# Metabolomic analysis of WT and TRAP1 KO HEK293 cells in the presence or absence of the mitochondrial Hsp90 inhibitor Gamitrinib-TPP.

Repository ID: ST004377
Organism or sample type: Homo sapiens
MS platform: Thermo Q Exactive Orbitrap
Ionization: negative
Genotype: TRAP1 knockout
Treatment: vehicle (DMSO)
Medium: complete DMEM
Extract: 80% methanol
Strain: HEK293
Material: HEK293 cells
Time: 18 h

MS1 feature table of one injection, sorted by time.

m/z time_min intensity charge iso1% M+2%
375.153 10.24 4.2e4 - - -
149.024 10.24 3.6e4 - - -
118.084 10.26 1.4e5 - - -
118.017 10.26 1.3e5 - - -
190.018 10.26 1.0e5 - - -
150.049 10.26 8.4e4 - - -
430.156 10.26 6.1e4 - - -
249.121 10.26 5.2e4 - - -
128.055 10.26 4.7e4 - - -
162.077 10.26 4.4e4 - - -
858.944 10.26 3.7e4 - - -
424.154 10.28 2.4e5 - - -
102.028 10.28 1.6e5 - - -
83.014 10.28 1.2e5 - - -
74.530 10.28 1.1e5 - - -
250.021 10.28 7.8e4 - - -
179.119 10.28 7.0e4 - - -
506.156 10.28 6.5e4 - - -
446.135 10.28 4.4e4 - - -
209.054 10.28 4.1e4 - - -
103.029 10.28 3.7e4 - - -
119.048 10.30 2.3e5 - - -
221.067 10.30 1.7e5 - - -
305.104 10.30 1.2e5 - - -
154.055 10.30 1.2e5 - - -
412.143 10.30 1.1e5 - - -
191.067 10.30 7.7e4 - - -
577.207 10.30 7.1e4 - - -
440.128 10.30 5.9e4 - - -
215.092 10.30 5.5e4 - - -
89.003 10.30 3.3e4 - - -
353.106 10.32 2.1e5 - - -
170.043 10.32 1.4e5 - - -
287.077 10.32 1.1e5 - - -
178.007 10.32 8.0e4 - - -
263.114 10.32 6.6e4 - - -
136.052 10.32 5.8e4 - - -
203.029 10.32 5.5e4 - - -
296.106 10.32 5.4e4 - - -
256.236 10.32 4.9e4 - - -
